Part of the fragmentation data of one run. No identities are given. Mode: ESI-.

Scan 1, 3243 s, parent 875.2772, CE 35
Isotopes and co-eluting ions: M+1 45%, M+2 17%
373.1411[18]
502.3192[5]
517.2468[100]
829.1428[4]
830.3525[4]

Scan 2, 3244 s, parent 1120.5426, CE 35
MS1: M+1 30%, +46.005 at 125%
523.4481[4]
524.5021[7]
525.5108[5]
939.5322[4]
955.8002[12]
956.7339[24]
957.5906[100]
958.5850[23]

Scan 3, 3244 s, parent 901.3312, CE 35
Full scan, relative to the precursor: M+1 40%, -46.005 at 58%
306.1630[17]
594.1638[5]
628.3259[12]
772.4705[15]
825.4059[4]
856.7394[11]
857.4161[100]
869.2715[6]
883.3585[16]

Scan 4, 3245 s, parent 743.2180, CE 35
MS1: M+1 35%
269.1678[6]
545.2446[100]
563.3173[11]
699.2645[63]

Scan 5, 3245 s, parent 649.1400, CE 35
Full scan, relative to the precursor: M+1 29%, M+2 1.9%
313.1326[7]
399.2715[5]
467.3528[8]
520.5491[7]
563.3849[9]
574.7165[4]
588.1458[6]
589.5414[12]
604.0259[13]
605.2938[100]
613.3808[6]
630.6263[10]
631.4581[9]

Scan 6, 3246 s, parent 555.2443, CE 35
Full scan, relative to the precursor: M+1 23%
175.1215[8]
192.9654[5]
351.3494[5]
435.2248[6]
437.4608[15]
469.3126[5]
475.4023[8]
493.2135[12]
495.4099[21]
511.2398[13]
519.1530[4]
525.3817[38]
537.4206[100]

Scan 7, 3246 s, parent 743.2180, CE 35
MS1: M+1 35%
269.0854[6]
545.2255[44]
546.2350[100]
563.2871[6]
564.3450[12]
699.3955[11]
700.2864[87]

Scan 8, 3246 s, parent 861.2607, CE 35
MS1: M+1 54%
359.1537[35]
360.1926[6]
401.1915[7]
443.1697[38]
444.2980[6]
503.1883[100]
504.2661[23]

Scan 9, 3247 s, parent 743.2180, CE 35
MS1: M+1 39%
269.0408[8]
545.2096[80]
546.2275[100]
563.2530[10]
564.2585[11]
699.2932[41]
700.3127[79]

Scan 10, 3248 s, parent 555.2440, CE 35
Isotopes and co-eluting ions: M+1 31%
174.9836[13]
379.4207[13]
437.3143[18]
475.3250[10]
493.3348[10]
495.4289[43]
509.5507[4]
511.3241[11]
519.2767[8]
525.3958[22]
535.1094[4]
537.3200[100]

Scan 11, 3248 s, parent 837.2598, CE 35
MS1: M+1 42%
311.0787[32]
495.2264[5]
511.4066[10]
525.2654[100]
669.2225[6]
687.2207[22]
807.1632[12]

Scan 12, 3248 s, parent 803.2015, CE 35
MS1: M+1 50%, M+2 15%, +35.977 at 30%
375.1893[4]
755.2916[4]
756.9181[5]
759.3295[100]
785.4094[5]

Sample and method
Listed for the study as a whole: Petroselinum crispum, blank sample
Acquired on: LTQ-FT (Thermo Fisher Scientific)
This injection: organism: Petroselinum crispum; treatment: cultivation shelf grown; tissue: root; cultivar: Paramount
Project: LC-MS analysis of parsley
Accession: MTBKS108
